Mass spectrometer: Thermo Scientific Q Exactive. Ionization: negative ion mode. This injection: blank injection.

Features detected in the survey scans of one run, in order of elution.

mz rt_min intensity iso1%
94.083 1.15 7.2e4 -
449.098 1.16 1.7e5 -
467.244 1.16 1.5e5 -
409.273 1.16 1.5e5 -
465.074 1.16 1.1e5 -
452.071 1.16 7.2e4 -
367.253 1.17 1.7e5 -
451.170 1.17 1.6e5 -
435.045 1.17 1.3e5 -
75.145 1.17 1.2e5 -
434.275 1.18 1.6e5 -
249.149 1.18 1.5e5 -
511.043 1.18 1.3e5 -
362.188 1.18 8.9e4 -
405.285 1.18 1.4e5 -
389.178 1.18 1.4e5 -
144.975 1.18 1.3e5 -
459.202 1.18 1.3e5 -
479.338 1.18 1.1e5 -
406.244 1.18 9.3e4 -
227.022 1.18 7.9e4 -
627.520 1.19 1.2e5 -
195.139 1.19 1.2e5 -
282.995 1.19 1.2e5 -
325.311 1.19 9.6e4 -
492.362 1.19 9.3e4 -
349.055 1.19 7.9e4 -
528.069 1.20 1.7e5 -
431.031 1.20 1.6e5 -
439.999 1.20 1.4e5 -
668.535 1.20 1.3e5 -
375.079 1.20 1.3e5 -
275.036 1.20 1.2e5 -
191.108 1.20 1.1e5 -
204.000 1.20 9.0e4 -
267.090 1.21 1.7e5 -
207.945 1.21 1.6e5 -
249.956 1.21 1.5e5 -
321.062 1.21 1.4e5 -
361.027 1.21 1.4e5 -
302.005 1.21 1.3e5 -
243.899 1.21 1.3e5 -
215.015 1.21 1.2e5 -
183.984 1.21 1.1e5 -
197.049 1.21 8.3e4 -
149.024 1.21 8.3e4 -
141.092 1.21 7.4e4 -
177.967 1.21 7.3e4 -
227.004 1.22 1.3e5 -
177.092 1.22 1.0e5 -
150.056 1.22 9.2e4 -
266.187 1.22 8.9e4 -
163.040 1.22 8.1e4 -
302.985 1.22 7.3e4 -
356.172 1.23 1.6e5 -
301.217 1.23 1.6e5 -
259.118 1.23 1.5e5 -
227.129 1.23 1.1e5 -
341.270 1.23 1.1e5 -
154.994 1.23 1.1e5 -
158.127 1.23 1.0e5 -
239.092 1.23 7.3e4 -
134.025 1.23 6.4e4 -
214.145 1.24 1.6e5 -
227.165 1.24 1.6e5 -
199.134 1.24 1.5e5 -
215.165 1.24 1.4e5 -
236.105 1.24 1.3e5 -
209.155 1.24 1.3e5 -
313.238 1.24 1.2e5 -
257.176 1.24 1.1e5 -
257.139 1.24 1.1e5 -
157.050 1.24 1.0e5 -
147.066 1.24 9.9e4 -
158.090 1.24 9.3e4 -
127.076 1.24 8.5e4 -
224.023 1.24 8.0e4 -
176.982 1.24 7.3e4 -
165.055 1.24 7.0e4 -
183.004 1.25 1.6e5 -
173.118 1.25 1.4e5 -
201.077 1.25 1.2e5 -
229.144 1.25 1.2e5 -
215.129 1.25 1.2e5 -
173.045 1.25 1.2e5 -
270.171 1.25 1.1e5 -
285.207 1.25 1.1e5 -
183.066 1.25 1.1e5 -
199.097 1.25 1.0e5 -
272.935 1.25 1.0e5 -
313.946 1.25 9.2e4 -
126.936 1.25 9.2e4 -
305.172 1.25 8.6e4 -
115.015 1.25 8.4e4 -
161.082 1.25 7.2e4 -
191.056 1.25 6.8e4 -
243.124 1.25 6.5e4 -
311.946 1.25 6.4e4 -
172.958 1.26 1.3e5 -
164.035 1.26 1.1e5 -
